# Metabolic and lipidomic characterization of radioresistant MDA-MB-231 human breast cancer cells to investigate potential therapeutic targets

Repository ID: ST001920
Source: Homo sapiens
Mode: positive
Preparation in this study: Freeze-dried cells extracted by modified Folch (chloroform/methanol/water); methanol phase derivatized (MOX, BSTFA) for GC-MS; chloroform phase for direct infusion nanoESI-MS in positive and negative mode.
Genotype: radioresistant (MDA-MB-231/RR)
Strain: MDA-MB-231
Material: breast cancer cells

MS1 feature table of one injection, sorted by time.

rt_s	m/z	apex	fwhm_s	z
13	590.6	2.3e4	2	-
13	752.4	2.0e4	4	-
13	577.2	3.1e4	5	-
13	626.1	2.6e4	8	-
13	834.2	2.2e4	5	-
13	746.6	2.9e4	5	-
13	804.8	2.9e4	2	1
13	810.7	2.7e4	2	-
13	1014.7	2.2e4	1	-
13	834.8	2.2e4	7	-
13	815.1	3.8e4	10	-
13	623.9	2.4e4	7	-
13	591.4	2.1e4	4	-
13	562.8	3.1e4	4	-
13	686.8	2.1e4	4	-
13	772.6	2.2e4	3	-
13	508.8	2.2e4	3	-
13	807.6	3.1e4	2	-
13	734.5	2.8e4	8	-
13	671.1	2.0e4	8	-
13	773.4	2.0e4	5	-
13	1009.0	3.1e4	3	-
13	564.1	2.6e4	7	-
13	1035.4	2.5e4	6	-
13	832.4	2.5e4	1	-
13	815.6	2.8e4	6	-
13	614.9	2.8e4	4	-
13	586.4	2.4e4	2	-
13	633.1	2.0e4	8	-
14	796.7	2.7e4	4	-
14	985.4	2.4e4	2	-
14	827.5	2.5e4	3	-
14	641.1	2.5e4	3	-
14	718.3	2.4e4	9	-
14	719.4	2.2e4	3	-
14	1019.6	2.1e4	1	-
14	639.9	2.0e4	3	-
14	732.5	4.2e4	2	-
14	841.2	2.5e4	2	-
14	627.4	2.4e4	3	-
14	795.4	2.1e4	12	-
14	894.7	2.1e4	1	-
14	983.3	2.0e4	3	-
14	592.9	4.2e4	5	-
14	578.5	3.8e4	1	-
14	626.8	3.1e4	13	-
14	590.5	2.4e4	2	-
14	795.9	2.2e4	11	-
14	580.1	2.2e4	5	-
14	777.4	2.0e4	5	-
14	790.1	2.7e4	7	-
14	575.8	2.5e4	8	-
14	563.1	3.2e4	5	-
14	1169.4	2.6e4	5	-
14	625.3	2.6e4	6	-
14	640.5	2.1e4	3	-
14	597.0	2.0e4	3	-
14	804.7	4.1e4	1	-
14	718.8	2.0e4	1	-
14	768.3	3.0e4	2	-
14	644.8	2.2e4	2	-
14	677.2	2.2e4	7	-
14	812.7	2.1e4	5	-
15	1014.3	4.1e4	7	-
15	590.8	2.7e4	8	-
15	624.7	2.6e4	2	-
15	685.8	2.2e4	4	-
15	641.4	2.1e4	4	-
15	584.5	2.8e4	2	-
15	628.1	2.2e4	2	-
15	632.9	2.1e4	6	-
15	816.7	3.2e4	3	-
15	833.9	2.7e4	4	-
15	825.1	2.5e4	7	1
15	677.1	2.5e4	4	-
15	730.5	2.2e4	3	-
15	1046.8	2.1e4	1	-
15	504.7	2.0e4	6	-
15	614.8	2.7e4	10	-
15	587.0	2.2e4	5	-
15	638.9	2.0e4	7	-
15	630.7	2.0e4	5	-
15	592.3	4.3e4	2	-
15	1013.8	4.0e4	2	1
15	508.6	2.2e4	2	-
15	747.6	2.2e4	2	-
15	684.2	3.0e4	6	-
15	685.0	2.8e4	5	-
15	811.7	2.5e4	3	-
15	805.6	2.4e4	4	-
15	895.8	4.0e4	6	-
15	786.0	4.0e4	5	-
15	586.0	3.1e4	5	-
15	796.8	2.9e4	18	-
15	611.7	2.8e4	4	-
15	806.6	2.1e4	4	-
15	635.1	2.0e4	1	-
16	564.1	2.3e4	3	-
16	822.3	2.2e4	7	-
16	1168.6	2.2e4	3	-
